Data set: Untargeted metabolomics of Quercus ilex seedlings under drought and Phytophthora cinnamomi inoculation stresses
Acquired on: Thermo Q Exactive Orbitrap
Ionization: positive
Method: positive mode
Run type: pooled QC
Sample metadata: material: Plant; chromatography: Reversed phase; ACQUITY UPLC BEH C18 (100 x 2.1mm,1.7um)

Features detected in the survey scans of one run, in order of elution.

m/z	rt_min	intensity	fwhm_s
547.2144	6.77	1.6e6	3
555.2764	6.77	1.5e6	9
442.3264	6.77	1.1e6	3
95.0852	6.77	9.2e5	6
175.1477	6.78	7.9e6	4
109.1009	6.78	7.6e6	9
119.0853	6.78	6.3e6	4
256.2265	6.78	4.6e6	3
236.1671	6.78	2.5e6	31
437.2373	6.78	1.6e6	4
529.2610	6.78	1.5e6	4
209.1141	6.78	1.3e6	4
151.1478	6.78	1.1e6	3
276.2528	6.78	8.5e5	3
566.4265	6.78	8.3e5	3
545.2559	6.79	5.4e6	4
158.1536	6.79	2.8e6	4
251.0852	6.79	1.9e6	4
637.2241	6.79	1.0e6	2
507.1828	6.79	1.0e6	3
513.1934	6.79	1.0e6	5
463.2164	6.80	5.9e6	4
379.3046	6.80	2.9e6	13
480.2430	6.80	1.9e6	5
334.2588	6.80	1.8e6	3
523.2739	6.80	1.5e6	3
540.3015	6.80	1.4e6	5
361.2941	6.80	1.3e6	8
689.4920	6.80	1.1e6	3
221.1142	6.80	9.7e5	3
595.1434	6.82	3.2e6	4
480.3006	6.82	1.7e6	2
103.0704	6.82	1.3e6	3
950.7349	6.82	9.6e5	3
199.1326	6.82	9.1e5	5
163.0750	6.83	4.4e6	8
540.2428	6.83	4.4e6	4
377.1588	6.83	2.4e6	4
325.1274	6.83	2.2e6	5
131.0489	6.83	2.1e6	8
481.3021	6.83	1.8e6	3
486.8625	6.83	1.5e6	5
617.1252	6.83	1.1e6	6
185.1170	6.83	1.1e6	4
503.1877	6.83	1.0e6	3
521.3046	6.83	9.4e5	3
506.3098	6.83	9.4e5	3
545.1981	6.84	8.1e6	4
235.1663	6.84	5.1e6	4
207.0987	6.84	3.8e6	5
525.3620	6.84	1.5e6	3
417.1534	6.84	1.3e6	6
545.1636	6.84	1.3e6	6
401.1585	6.84	9.9e5	6
219.0470	6.84	9.1e5	4
307.2626	6.84	8.8e5	8
537.1933	6.86	2.8e6	4
547.3443	6.86	1.7e6	8
833.2975	6.86	1.4e6	4
225.1481	6.87	3.4e6	4
588.3004	6.87	3.2e6	4
413.2138	6.87	2.2e6	3
571.2736	6.87	1.6e6	4
295.1876	6.87	1.5e6	4
655.1648	6.87	1.5e6	3
305.1140	6.87	1.4e6	4
473.2350	6.87	1.3e6	4
533.1281	6.87	1.1e6	3
607.2713	6.87	1.1e6	4
677.1466	6.87	8.7e5	3
515.1879	6.89	5.6e6	4
244.1903	6.89	4.1e6	4
272.2215	6.89	3.3e6	3
291.1198	6.89	3.0e6	4
233.1168	6.89	3.0e6	4
505.1671	6.89	2.7e6	3
283.1535	6.89	2.6e6	4
163.1114	6.89	2.4e6	4
441.2087	6.89	2.1e6	4
415.1952	6.89	2.0e6	21
510.2326	6.89	1.5e6	3
355.1721	6.89	1.5e6	4
251.1272	6.89	1.4e6	5
604.4033	6.89	1.3e6	3
465.1745	6.89	1.0e6	3
167.1427	6.89	9.1e5	13
421.1847	6.89	9.0e5	6
585.1934	6.89	8.7e5	3
641.2556	6.90	5.5e6	3
423.2345	6.90	3.1e6	4
129.0543	6.90	2.5e6	9
492.2429	6.90	2.5e6	7
195.1349	6.90	1.2e6	4
561.1568	6.90	1.2e6	3
625.1542	6.90	1.2e6	3
239.2000	6.90	1.1e6	7
205.1222	6.90	9.9e5	5
647.1360	6.90	9.6e5	3
257.0852	6.90	9.0e5	5
433.2059	6.91	4.8e6	6
